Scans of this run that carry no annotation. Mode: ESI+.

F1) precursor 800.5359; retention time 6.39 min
81.0253:13 99.0754:10 101.0550:9 101.0928:12 115.0719:14 117.0876:42 157.1002:12 157.1181:16 175.1302:33 186.1220:28 215.1428:30 233.1735:26 235.1565:11 244.1641:35 273.1861:30 291.2163:12 302.2069:35 331.2250:12 360.2536:10 389.2563:34 447.2929:22 505.3353:18 563.3754:22 621.4221:18 679.4601:15 737.5038:15 795.5525:14 800.5366:100

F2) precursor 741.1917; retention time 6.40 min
99.0730:7 115.0717:8 149.0422:8 167.0505:20 221.0836:8 225.0378:16 239.0923:32 241.0957:11 281.0495:28 299.0607:100 300.0569:27 301.0621:16 341.0182:11 344.9864:16 355.0685:31 356.0677:12 359.0272:58 360.0266:8 361.0209:22 389.2481:7 415.0388:26 416.0374:22 429.0862:55 430.0893:14 431.0821:7 503.1103:38 504.1085:19 505.0981:18

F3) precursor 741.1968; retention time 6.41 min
101.0910:6 149.0418:14 167.0515:8 221.0825:10 225.0430:12 233.1689:5 239.0918:23 240.0940:7 281.0493:20 285.0111:19 299.0609:100 300.0630:22 301.0588:16 341.0165:9 344.9759:8 355.0722:20 356.0709:11 357.0651:7 359.0291:31 360.0293:13 415.0336:23 417.0265:5 429.0910:29 430.0916:15 431.0842:18 503.1075:50 504.1080:15 505.1093:10

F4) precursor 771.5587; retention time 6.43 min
76.0354:3 87.0381:4 89.0452:3 108.0800:4 117.0850:4 122.0974:3 139.1021:5 178.9980:4 216.1654:3 217.1573:4 233.1749:6 307.0578:3 313.0538:4 324.2305:4 355.0402:3 355.0667:4 371.1070:10 396.3782:4 415.0350:3 445.1184:10 485.8396:3 497.3581:4 519.1131:4 563.3655:3 663.4556:3 768.6053:9 769.5790:9 771.5594:100

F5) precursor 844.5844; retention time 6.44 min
175.1330:7 177.1132:3 233.1738:7 241.1747:3 244.1644:5 245.1659:3 273.1856:10 301.2176:3 311.2137:4 331.7339:3 360.7417:3 404.2106:3 404.6773:4 413.3718:4 477.0298:3 503.3189:4 504.3746:3 622.0065:3 622.4198:3 665.5695:3 682.6206:5 716.4071:4 812.8811:3 841.0830:4 841.5870:10 841.6526:4 842.0885:7 844.5822:100

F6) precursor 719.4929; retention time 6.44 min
99.0746:4 108.0801:8 157.1091:3 175.1270:2 186.1247:2 195.1469:2 225.1478:2 233.1676:3 262.2447:2 279.2379:2 295.2279:4 327.0867:5 369.1911:3 396.1613:2 405.0295:2 439.2075:7 495.2653:24 496.2620:6 551.3282:29 552.3168:4 607.3928:42 608.3963:9 618.0586:2 663.4547:100 664.4601:24 665.4581:3 717.0162:3 719.4885:32

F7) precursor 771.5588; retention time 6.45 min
115.0711:6 117.0826:4 137.1023:6 157.1192:4 166.1244:4 167.1321:4 168.1123:4 175.1194:5 195.8065:5 227.2052:7 247.0479:4 253.8387:5 299.2543:5 347.2279:4 351.2131:4 353.1558:4 355.0702:6 359.0315:5 459.3357:4 464.8018:4 505.3159:7 621.4092:4 663.4617:4 737.5004:5 767.6072:5 769.6010:5 769.6747:6 771.5608:100

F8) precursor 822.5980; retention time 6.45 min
87.0392:9 99.0760:28 101.0545:8 101.0914:19 108.0792:16 117.0855:61 135.1005:8 157.1160:23 166.1237:19 175.1303:100 195.1443:10 196.1517:9 204.1549:32 215.1577:12 217.1695:8 231.1594:9 233.1731:60 234.1784:13 251.1857:8 262.1970:15 291.2149:58 320.2374:12 349.2590:18 349.7595:11 465.3357:10 483.3474:8 657.4847:9 820.5814:10

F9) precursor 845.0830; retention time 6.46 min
101.0913:2 115.0702:6 175.1261:3 186.1252:5 222.1351:2 233.1717:3 253.1888:2 263.1631:2 273.1830:6 317.8883:5 331.2226:5 427.2711:2 447.2948:3 530.3791:2 563.3666:3 651.3423:2 737.4852:3 795.5391:2 825.0392:3 841.5718:5 841.8530:2 842.0932:4 842.5970:9 843.0827:4 843.1235:5 843.4910:2 843.5727:31 845.0842:100

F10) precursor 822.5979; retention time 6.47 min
87.0381:30 99.0753:24 101.0882:22 108.0801:63 115.0720:26 117.0855:94 137.1039:47 157.1198:27 159.1353:22 166.1236:45 175.1295:100 195.1489:33 204.1544:38 224.1704:17 233.1731:86 234.1709:15 262.1939:54 291.2166:38 291.7138:10 292.2239:11 309.2268:16 320.2392:22 349.2585:28 367.2523:11 407.2998:17 599.4424:12 621.4240:11 820.6011:11

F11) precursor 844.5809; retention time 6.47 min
115.0705:3 117.0861:2 157.1205:3 175.1318:3 186.1237:1 215.1431:2 244.1662:1 273.1847:2 291.2105:1 302.2097:2 331.2507:3 356.9192:1 389.2688:2 447.2909:2 505.3380:2 534.8999:1 679.4624:2 796.5303:1 834.0786:1 841.6167:2 841.6592:1 841.9113:1 842.1036:7 842.1610:2 842.2241:1 842.4697:2 842.6071:8 844.5802:100

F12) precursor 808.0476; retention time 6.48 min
87.0407:13 101.0555:12 101.0924:18 108.0826:18 117.0869:24 157.1189:8 166.1253:14 175.1291:22 195.1465:9 203.1279:8 207.1313:8 215.1415:28 233.1746:21 291.2135:10 302.2051:12 307.2654:8 331.7337:12 371.2407:15 447.2886:8 505.3349:10 506.3339:9 572.4077:10 622.4197:9 796.5508:8 803.8885:9 804.2150:9 805.5737:11 808.0483:100

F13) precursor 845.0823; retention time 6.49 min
87.0376:2 117.0957:2 157.1298:1 175.1298:2 186.1291:2 215.1499:1 233.1742:1 244.1626:1 273.1918:1 291.2149:1 313.1948:1 418.3103:1 447.3011:2 505.3395:2 621.4189:2 679.4550:3 737.4924:2 738.4974:2 795.5511:1 808.2467:1 841.5784:2 841.6540:1 842.1001:6 842.2028:1 842.6006:7 843.1060:7 843.5739:28 845.0835:100

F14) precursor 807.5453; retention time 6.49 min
87.0359:4 99.0736:4 101.0569:8 108.0824:6 115.0705:6 117.0847:17 137.1039:13 157.1158:8 175.1330:15 186.1211:5 195.1451:7 204.1528:6 207.1303:6 217.1822:5 233.1778:11 236.1510:4 244.1670:6 273.1853:9 291.2155:10 331.2297:8 337.1041:5 349.2527:7 563.3759:5 621.4406:5 803.5502:6 805.0709:9 805.5734:7 807.5448:100

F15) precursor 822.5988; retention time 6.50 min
87.0380:11 99.0749:26 101.0550:10 101.0906:19 108.0806:20 115.0709:30 117.0866:56 137.1027:34 157.1200:25 166.1237:31 173.1152:9 175.1308:100 176.1330:10 195.1517:12 204.1524:35 231.1589:9 233.1735:83 234.1779:13 262.1942:36 291.2161:30 320.2388:11 320.7413:9 349.2597:17 367.2706:9 407.3053:10 465.3501:9 541.3904:7 599.4374:9

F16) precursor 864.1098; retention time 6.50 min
99.0758:20 101.0915:39 117.0873:65 118.0897:22 157.1195:35 175.1300:63 185.1172:28 186.1216:45 215.1424:29 233.1720:89 244.1610:50 273.1854:21 293.2070:29 302.2088:100 331.2272:52 360.2453:32 387.2955:20 389.2455:42 445.2742:22 447.2916:42 505.3324:32 563.3770:22 621.4150:34 679.4683:42 737.5043:68 833.5976:25 834.0943:32 853.5736:25

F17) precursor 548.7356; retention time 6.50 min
79.0579:25 87.0392:26 101.0928:17 107.9599:12 108.0806:99 115.0705:34 117.0858:99 118.0929:14 137.1027:42 151.0914:12 157.1163:37 166.1211:19 171.0120:13 175.0683:12 175.1283:100 188.9767:14 195.1469:14 204.1509:23 233.1733:48 234.1686:13 251.0523:14 262.1949:13 291.2184:11 314.1232:11 337.0970:16 406.7341:12 425.3108:33 457.1606:13

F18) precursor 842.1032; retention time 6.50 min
101.0887:10 115.0685:9 117.0864:12 157.1211:15 159.1390:8 175.1314:16 186.1179:12 187.1178:8 215.1407:25 233.1739:24 243.1656:10 244.1662:10 273.1854:19 282.1907:8 302.2096:10 338.2441:9 389.7794:8 447.3011:14 563.3802:13 621.4175:15 679.4531:15 681.4690:8 737.4971:15 833.5852:12 834.0883:11 839.6266:22 840.1193:15 842.1090:100

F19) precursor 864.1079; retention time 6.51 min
87.0391:28 117.0845:41 157.1204:39 175.1297:73 185.1161:28 186.1208:55 215.1420:61 244.1626:81 273.1869:77 302.2065:100 313.1973:24 331.2258:65 389.2635:51 398.2753:22 447.3023:41 503.3162:31 505.3398:42 563.3797:43 621.4224:29 622.4357:22 679.4657:43 737.5040:48 738.5053:24 833.5934:30 834.0833:50 834.5952:35 853.5828:29 861.2607:22

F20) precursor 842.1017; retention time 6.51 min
87.0372:12 101.0554:23 115.0714:17 117.0869:27 175.1241:26 231.1589:16 233.1773:14 234.1857:15 244.1657:16 273.1870:35 273.2135:13 291.2180:19 331.2112:16 365.1439:16 389.2616:13 445.2746:13 447.2927:38 448.3071:15 505.3392:21 563.3787:28 564.3721:21 621.4233:17 679.4734:17 737.4978:17 795.5367:16 833.6003:21 839.6225:21 842.1009:100

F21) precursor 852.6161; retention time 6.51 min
87.0371:22 99.0739:20 108.0826:24 115.0702:19 117.0856:48 118.0889:17 137.1025:69 157.1195:28 175.1305:100 176.1349:16 195.1500:23 204.1505:18 233.1720:44 261.1351:16 262.1961:54 291.2169:34 300.7260:15 307.2708:15 329.2492:14 349.2562:31 378.2793:21 407.3135:14 425.3137:24 541.3906:16 822.6094:13 848.5854:21 849.5933:21 850.5476:24

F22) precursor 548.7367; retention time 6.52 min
81.0171:9 87.0383:37 98.0648:9 99.0756:32 101.0886:14 108.0801:12 115.0687:34 116.0845:11 117.0874:100 137.1033:75 157.1176:30 165.1179:12 166.1245:18 175.1315:21 195.1436:14 215.0521:11 216.1252:12 233.1709:29 252.0775:10 280.2581:8 291.2207:16 292.2318:12 367.2613:11 378.0860:8 425.3177:12 431.2672:8 484.3558:13 494.0121:9

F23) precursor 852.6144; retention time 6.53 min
87.0378:22 99.0734:22 101.0901:30 108.0804:36 115.0709:30 117.0876:56 137.1027:40 157.1242:17 159.1337:15 175.1310:100 204.1503:27 215.1565:12 233.1746:97 244.1619:13 262.1955:48 271.1992:15 291.2148:86 291.7189:12 320.2349:15 320.7369:12 349.2572:33 350.2662:11 358.2669:14 378.2782:15 483.3511:14 599.4365:13 823.6018:14 851.0567:17

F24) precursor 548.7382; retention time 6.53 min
79.0546:6 87.0396:17 99.0757:25 100.0776:12 101.0840:7 108.0805:51 109.0842:7 115.0674:14 117.0861:100 118.0871:12 137.1030:36 145.1000:10 157.1193:9 166.1246:26 175.1312:43 176.1271:8 185.1383:6 199.1630:7 233.1719:35 234.1806:13 291.2205:9 295.2141:6 349.2659:8 367.2739:8 397.2089:6 401.1127:7 407.2996:9 425.3175:12

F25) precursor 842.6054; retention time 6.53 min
101.0942:12 157.1209:19 175.1327:12 177.1262:12 186.1206:32 233.1788:13 244.1636:19 273.1883:13 291.2407:15 299.7217:13 331.2124:15 389.2655:16 447.2932:44 448.2975:26 503.3166:18 505.3330:30 506.3515:15 563.3738:22 621.4127:29 679.4600:57 737.4960:33 794.5316:13 795.5442:22 834.0871:12 834.5997:13 839.5475:13 839.6099:13 842.6044:100

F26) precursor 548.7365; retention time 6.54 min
79.0591:15 87.0327:8 108.0804:83 115.0689:34 117.0862:100 118.0903:14 137.1030:53 138.1078:14 157.1214:25 166.1238:21 173.1111:8 175.1285:63 176.1303:18 179.1080:6 204.1515:10 233.1728:27 262.1921:11 262.2536:10 291.2157:30 309.2248:16 337.1027:7 349.2574:9 367.2705:16 407.3027:7 408.2929:7 425.3067:11 483.3544:7 531.4963:8

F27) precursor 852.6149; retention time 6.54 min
101.0924:14 108.0789:27 115.0705:22 117.0856:51 118.0896:11 137.1063:29 157.1200:25 175.1299:69 195.1400:25 200.1188:12 204.1521:31 215.1598:17 233.1742:100 244.1628:11 262.1937:60 271.1959:11 290.1554:17 291.2183:52 320.2450:15 349.2598:47 349.7552:15 350.2650:27 367.2742:21 378.2803:18 737.5241:12 849.5964:13 850.6334:15 851.0738:19

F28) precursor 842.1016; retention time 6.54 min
117.0866:52 157.1028:42 157.1196:30 175.1320:64 186.1213:54 215.1413:39 233.1769:54 244.1601:24 262.1873:27 273.1816:20 291.2211:29 302.7045:30 389.2499:30 447.2960:25 505.3378:39 563.3778:23 621.4118:64 622.4142:25 679.4628:25 680.4640:38 737.4939:27 737.5261:27 795.5479:34 834.0888:30 838.0134:21 839.6528:32 840.1169:20 842.1023:100

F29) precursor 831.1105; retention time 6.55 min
87.0376:15 99.0743:31 101.0896:28 115.0706:18 117.0875:43 157.1002:49 175.1296:50 186.1227:84 206.1377:18 215.1444:53 233.1731:47 244.1653:41 273.1869:59 302.2067:45 331.2277:47 360.2489:17 389.2509:42 445.2729:17 447.2934:37 448.2991:20 505.3387:41 561.3585:16 563.3789:61 621.4156:36 679.4634:42 737.4980:45 795.5381:30 829.5591:100

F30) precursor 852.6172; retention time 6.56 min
81.0635:16 99.0752:37 108.0825:40 115.0701:27 117.0868:76 157.1194:63 166.1254:20 175.1331:55 204.1519:24 215.1589:16 233.1748:100 234.1797:14 262.1908:15 291.2236:50 291.7195:19 300.2214:19 320.2375:25 320.7420:16 337.0937:17 349.2575:16 387.2829:20 407.2992:20 599.4374:20 715.5234:27 738.5163:15 823.5931:19 850.5417:21 851.0734:21

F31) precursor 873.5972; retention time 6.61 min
87.0385:5 99.0788:7 101.0517:7 101.0980:6 117.0854:20 137.1063:6 159.1331:7 175.1300:6 186.1236:7 233.1793:11 273.1906:6 293.7097:6 302.2156:8 327.8682:6 340.7367:5 349.2622:5 422.8106:5 465.3338:5 574.3946:7 592.9440:5 781.9935:6 795.5673:5 854.0428:6 855.3359:6 870.6184:11 871.6147:18 871.7314:5 873.5992:100

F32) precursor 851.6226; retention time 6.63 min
87.0392:16 99.0742:16 101.0536:33 101.0899:22 115.0694:22 117.0864:47 137.1019:27 157.1200:28 159.1310:14 166.1225:13 175.1306:100 176.1321:12 204.1488:39 215.1559:15 217.1473:9 233.1738:44 236.1527:15 251.1805:13 262.1938:30 291.2182:37 291.7149:16 316.2207:13 320.2397:16 320.7367:10 367.2712:18 425.3116:13 657.4753:12 848.1212:10

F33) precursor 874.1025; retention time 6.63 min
117.0851:5 157.1186:3 175.1290:7 215.1468:5 225.0537:3 233.1736:7 273.1824:5 282.1992:3 291.2133:4 322.7236:3 350.2644:3 447.2883:5 476.2026:3 563.3737:3 679.4559:3 737.4818:4 795.5750:3 819.6335:3 863.1071:3 863.6210:3 870.6174:7 870.6721:4 871.1120:13 871.6223:8 872.1121:3 872.1681:3 872.5892:19 874.1033:100

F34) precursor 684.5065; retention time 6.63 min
87.0382:20 99.0739:22 101.0896:13 108.0805:66 115.0667:19 117.0863:100 137.1031:36 157.1207:11 166.1334:13 175.1289:67 176.1355:13 195.1454:20 221.1761:10 233.1776:34 234.1656:15 243.1814:10 251.1813:21 255.2697:13 262.1939:12 291.2149:18 307.2680:13 311.1409:11 313.3173:17 367.1430:14 621.5391:14 639.4682:10 680.5907:12 681.5367:10

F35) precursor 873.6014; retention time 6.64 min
81.0254:2 87.0387:3 101.0926:3 117.0871:6 133.0759:3 177.0994:2 186.1214:5 244.1630:3 313.2000:3 331.2257:3 367.2736:2 447.3047:2 505.3285:2 506.3434:2 543.3394:2 563.3721:4 738.5026:2 795.5477:6 822.8972:2 844.7005:3 870.1223:3 870.6192:5 870.6693:3 870.7224:3 871.1260:8 871.6130:3 871.6616:2 873.6008:100

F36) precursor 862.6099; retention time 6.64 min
99.0764:34 115.0685:21 117.0862:85 157.1187:30 175.1280:30 186.1227:33 215.1434:36 233.1736:61 243.1574:24 244.1646:23 273.1862:81 302.2048:55 302.7179:26 389.2508:35 447.2903:31 505.3406:30 506.3360:40 563.3743:24 621.4166:22 679.4601:31 737.4997:28 795.5422:33 853.6004:28 858.5771:54 858.6702:23 859.0824:100 859.5888:55 860.0812:34

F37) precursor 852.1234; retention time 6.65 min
87.0367:11 99.0729:13 101.0519:16 101.0906:37 108.0803:40 115.0685:35 117.0860:82 137.1038:19 157.1201:35 166.1268:35 175.1314:98 176.1339:14 195.1450:33 204.1520:54 224.1700:13 231.1563:12 233.1727:100 262.1948:55 263.1955:11 291.2173:55 291.7134:20 320.2357:12 320.7449:12 349.2586:19 407.2988:13 416.3025:11 425.3082:24 715.5170:12

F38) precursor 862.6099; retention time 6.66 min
115.0689:28 117.0873:57 157.1217:48 175.1296:60 185.1123:37 186.1228:46 215.1457:55 233.1734:59 244.1647:81 273.1819:67 302.2083:65 302.7099:27 331.2248:22 445.2739:31 447.2975:56 448.3004:21 505.3403:56 561.3647:25 563.3743:43 621.4287:22 679.4600:31 737.5062:32 738.5031:26 853.5927:33 858.5782:35 859.0755:100 859.5815:80 860.0670:24

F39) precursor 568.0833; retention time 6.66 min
87.0385:28 99.0762:8 101.0932:12 108.0811:100 115.0706:51 117.0840:62 137.1029:19 157.1239:14 166.1266:13 175.1286:80 176.1290:18 215.1569:8 233.1746:35 234.1840:8 262.1953:17 274.1108:11 282.2853:11 283.3037:8 291.2143:14 309.3337:9 310.3178:10 327.3552:9 367.2725:12 485.3828:60 486.3826:25 565.4728:13 565.5601:18 566.4749:11

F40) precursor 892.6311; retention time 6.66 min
101.0910:24 115.0709:33 117.0864:72 157.1022:29 175.1296:100 186.1199:38 215.1446:55 233.1762:83 273.1822:37 302.2061:50 331.2253:63 331.7296:48 349.2528:28 360.2523:46 387.2499:26 389.2709:44 447.2891:36 503.3238:22 505.3428:38 621.4281:42 679.4641:39 737.5043:38 796.5393:24 853.5906:24 862.6028:24 863.0909:34 889.6562:82 890.6613:33

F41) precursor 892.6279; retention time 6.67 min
101.0908:45 117.0866:72 157.1002:46 157.1180:28 175.1298:73 176.1285:24 186.1222:40 214.1324:23 215.1485:57 233.1741:39 244.1671:92 273.1880:100 291.2222:36 302.2069:65 302.7064:61 331.2237:47 360.2514:24 360.7481:27 389.2495:31 447.2952:68 505.3509:44 621.4136:51 622.4206:33 737.5046:25 738.4922:23 863.1124:27 889.6436:39 889.7015:29

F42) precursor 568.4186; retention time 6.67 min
81.0620:11 87.0383:56 101.0909:19 108.0813:100 115.0701:21 117.0861:95 118.0904:13 135.0945:12 137.1051:28 157.1192:18 158.1232:10 166.1242:17 175.1320:87 233.1730:38 281.2865:10 282.2769:21 291.2150:12 310.3120:16 367.2700:26 456.4958:10 485.3825:44 486.3760:12 486.4073:13 487.3863:14 541.3798:10 550.5203:12 564.9183:12 565.5709:25

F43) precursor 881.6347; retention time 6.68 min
87.0388:17 101.0918:20 108.0800:21 117.0874:34 137.1039:28 157.1169:20 166.1223:14 175.1311:100 204.1513:13 215.1604:17 224.1705:12 233.1724:42 234.1758:14 262.1955:39 287.1851:11 291.2152:48 292.2273:13 300.2272:14 316.7053:12 320.2325:16 347.2406:12 349.2552:22 367.2780:12 407.3021:12 416.2975:14 425.3165:14 465.3335:16 879.5850:24

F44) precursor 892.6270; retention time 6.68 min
101.0903:64 115.0679:41 117.0868:55 175.1303:89 186.1211:39 215.1434:81 233.1729:44 244.1630:76 273.1880:100 291.2137:33 302.2033:60 302.7083:57 331.2320:43 360.2504:52 389.2484:50 418.2862:65 447.2990:54 505.3424:32 563.3767:55 621.4174:73 679.4598:31 737.4865:34 795.5411:36 862.6083:68 863.1143:62 863.6068:56 889.6625:46 890.6622:31

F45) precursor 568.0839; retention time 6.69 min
87.0376:24 99.0754:19 101.0902:8 108.0792:29 109.0865:8 115.0710:21 117.0856:100 137.1029:39 157.1160:22 166.1257:22 175.1304:56 176.1323:11 195.1426:8 204.1502:9 233.1723:42 282.2767:9 283.3001:6 291.2290:7 299.2642:8 299.3051:9 309.2273:12 310.3203:6 349.2574:13 407.3054:7 425.3180:19 484.3755:6 485.3806:33 565.5784:12

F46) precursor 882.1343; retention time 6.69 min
87.0387:31 101.0922:12 108.0806:41 115.0723:28 117.0871:60 137.1025:28 157.1186:39 166.1250:45 175.1292:100 195.1455:15 204.1475:25 215.1650:15 224.1707:15 233.1738:100 262.1983:36 291.2213:47 291.7181:19 319.1743:12 320.2423:14 329.2400:14 349.2618:20 358.2605:13 416.3088:17 416.8141:16 465.3428:28 523.3983:14 879.5880:17 880.5893:22

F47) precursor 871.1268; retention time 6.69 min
99.0752:11 101.0904:17 117.0850:11 157.1002:17 175.1287:30 186.1231:14 233.1747:10 273.1852:18 291.2142:8 302.2055:12 360.2553:13 389.2508:14 447.2964:19 448.2905:9 503.3202:10 505.3373:31 506.3440:10 534.3735:7 563.3729:12 621.4213:15 679.4528:13 737.5096:8 738.5032:8 795.5562:9 853.5817:12 863.1090:11 869.1396:10 871.1232:100

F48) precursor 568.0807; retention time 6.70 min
87.0383:24 99.0766:22 108.0808:65 115.0707:37 117.0859:100 118.0895:8 137.1021:52 157.1181:19 166.1278:18 175.1297:67 176.1345:7 195.1448:21 204.1517:16 233.1728:64 234.1694:8 262.2009:8 291.2184:18 309.2321:10 310.3097:9 367.2607:25 411.3501:7 425.3137:13 483.3531:8 485.3775:32 541.3984:11 565.4833:13 565.5650:12 566.5692:14

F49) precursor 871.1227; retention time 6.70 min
87.0388:15 99.0750:29 117.0854:29 157.1003:25 159.1288:9 175.1285:16 177.1147:12 186.1223:9 233.1742:17 291.2065:9 302.7047:9 331.2166:11 389.2522:9 389.7836:9 447.2847:17 505.3319:16 506.3363:9 561.3621:13 563.3890:21 621.4172:23 679.4585:33 680.4611:22 735.5005:11 737.5037:21 755.1233:9 795.5373:19 862.6061:15 871.1204:100

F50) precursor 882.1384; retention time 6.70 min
87.0365:13 101.0905:25 115.0724:24 117.0880:63 137.1018:13 157.1186:25 159.1324:15 166.1241:34 175.1295:62 195.1470:19 204.1522:30 205.1524:13 231.1595:14 233.1744:100 262.1948:14 291.2151:52 309.2239:18 320.2401:33 349.2575:35 378.2824:14 387.2866:15 407.2900:14 433.3024:20 541.3990:13 599.4319:15 715.5111:13 880.0847:15 880.5824:23

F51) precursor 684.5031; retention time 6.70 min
87.0373:19 99.0729:14 100.0839:8 101.0894:10 108.0814:100 115.0696:15 116.0770:9 117.0861:99 118.0889:12 137.1033:27 146.1065:10 157.1140:8 166.1263:17 173.1161:10 175.1305:76 204.1517:15 224.1763:10 233.1733:42 234.1690:15 273.2071:8 291.2102:21 366.1428:10 367.1417:15 541.3782:10 681.4932:14 681.5587:16 682.5730:8 682.7919:9

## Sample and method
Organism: Homo sapiens
Instrument: maXis
This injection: material: skin; clinical group: healthy
Study: DrugMetabolism
